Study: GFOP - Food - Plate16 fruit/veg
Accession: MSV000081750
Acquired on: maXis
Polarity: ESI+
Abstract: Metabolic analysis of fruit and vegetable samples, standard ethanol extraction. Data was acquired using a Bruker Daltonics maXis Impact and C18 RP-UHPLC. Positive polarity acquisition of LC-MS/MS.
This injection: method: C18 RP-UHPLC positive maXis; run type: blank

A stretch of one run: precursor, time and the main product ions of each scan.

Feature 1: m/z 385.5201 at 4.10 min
205.1321,100.0 / 178.1207,25.0 /
206.1337,14.1 / 205.0722,5.6 /
156.1412,4.9 / 149.0130,4.8

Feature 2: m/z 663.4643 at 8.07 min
663.4644,100.0 / 622.0313,19.9

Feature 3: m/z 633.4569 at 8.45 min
633.4561,100.0 / 633.3875,13.0

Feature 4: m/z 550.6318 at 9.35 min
550.6293,100.0 / 298.3492,5.8 /
548.5051,4.0

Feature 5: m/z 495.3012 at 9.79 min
495.3000,100.0 / 494.5649,18.1 /
495.5692,5.3

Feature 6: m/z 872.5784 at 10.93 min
872.5754,100.0 / 184.0721,4.5 /
707.4549,4.2 / 870.0826,4.0 /
418.2568,3.0 / 591.3732,3.0 /
417.2456,2.8 / 533.3320,2.7

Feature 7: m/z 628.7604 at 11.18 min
629.0931,100.0 / 628.7592,79.5 /
628.4104,7.3 / 629.0325,5.4

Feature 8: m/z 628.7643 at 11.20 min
628.7598,100.0 / 625.2908,8.8 /
380.2417,6.7

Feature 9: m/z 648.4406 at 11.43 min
648.4428,100.0 / 186.1212,5.2

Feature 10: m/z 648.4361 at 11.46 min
648.4379,100.0 / 447.2948,6.2 /
487.3253,4.2 / 632.4203,4.2

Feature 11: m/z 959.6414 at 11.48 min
959.6339,100.0 / 957.6553,5.8 /
649.4123,5.6 / 200.1200,4.9 /
533.3276,4.7 / 823.5283,4.4 /
417.2520,3.6 / 881.5900,3.6 /
707.4512,3.6 / 87.0461,3.5

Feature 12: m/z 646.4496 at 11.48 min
467.2984,100.0 / 539.3459,89.1

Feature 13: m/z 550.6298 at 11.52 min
550.6296,100.0 / 282.3169,8.7

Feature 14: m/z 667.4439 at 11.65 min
667.4440,100.0 / 651.4346,7.9 /
467.3038,5.3 / 651.7680,5.3 /
568.3729,5.2 / 533.3181,4.5

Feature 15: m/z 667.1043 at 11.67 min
667.1048,100.0 / 452.2849,8.4 /
651.7811,8.2 / 533.3359,4.7 /
651.4242,3.6

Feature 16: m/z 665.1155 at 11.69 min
475.2868,100.0 / 651.4298,97.4 /
652.1050,87.1 / 622.0312,68.1

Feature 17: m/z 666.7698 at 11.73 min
666.7698,100.0 / 533.3372,10.1 /
651.7542,6.4 / 621.4256,6.3 /
496.8330,5.3 / 534.3284,5.2

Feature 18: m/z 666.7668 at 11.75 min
666.7668,100.0 / 510.3289,10.7 /
651.4340,10.2 / 475.2823,8.8 /
197.1187,8.4

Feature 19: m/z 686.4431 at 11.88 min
686.4481,100.0 / 452.2829,7.0 /
481.3040,6.8 / 591.3691,5.1 /
671.4462,4.9 / 683.4461,4.8 /
671.1012,4.0 / 417.2477,3.9 /
261.1684,3.8 / 394.2404,3.6

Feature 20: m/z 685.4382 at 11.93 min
685.4367,100.0 / 671.4494,31.2 /
452.2824,23.8 / 683.4542,19.3 /
671.1093,17.4 / 423.2712,17.0 /
475.2824,16.2 / 481.3119,15.1 /
649.4152,14.1 / 591.3841,13.8

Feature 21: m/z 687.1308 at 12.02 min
687.1332,100.0 / 685.4359,23.6 /
679.4591,5.6 / 671.0972,5.1

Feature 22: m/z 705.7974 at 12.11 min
705.8008,100.0 / 690.4678,6.2 /
452.2838,5.8 / 690.1234,5.0 /
481.2976,4.8

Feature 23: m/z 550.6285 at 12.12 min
550.6306,100.0 / 282.3162,5.3 /
464.5154,3.8

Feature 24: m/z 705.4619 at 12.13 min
705.4632,100.0 / 423.2662,10.2 /
475.2931,5.9 / 690.4731,5.4 /
690.8019,5.0 / 690.1179,4.5

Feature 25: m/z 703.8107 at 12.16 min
690.4642,100.0 / 690.1318,96.4 /
533.3198,88.3

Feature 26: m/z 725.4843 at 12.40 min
725.4783,100.0 / 148.9974,39.0 /
599.5017,16.8 / 575.5012,15.5 /
685.4394,11.7 / 597.4921,10.9 /
481.3078,9.6 / 709.8091,9.3 /
577.5231,9.0 / 723.5166,8.3

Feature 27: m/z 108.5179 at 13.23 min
97.0105,100.0 / 57.9378,65.0 /
101.9484,56.8 / 88.0051,53.3 /
74.9369,39.3 / 87.0073,29.6

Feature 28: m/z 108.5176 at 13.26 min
99.9483,100.0 / 87.0034,36.7 /
90.9458,35.3 / 72.9386,30.6 /
96.0115,26.2 / 101.9480,24.0 /
97.0090,22.0 / 57.9380,18.7 /
106.0174,16.7 / 88.0031,13.9

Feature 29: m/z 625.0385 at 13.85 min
622.0288,100.0 / 623.0314,18.2 /
540.0065,10.4
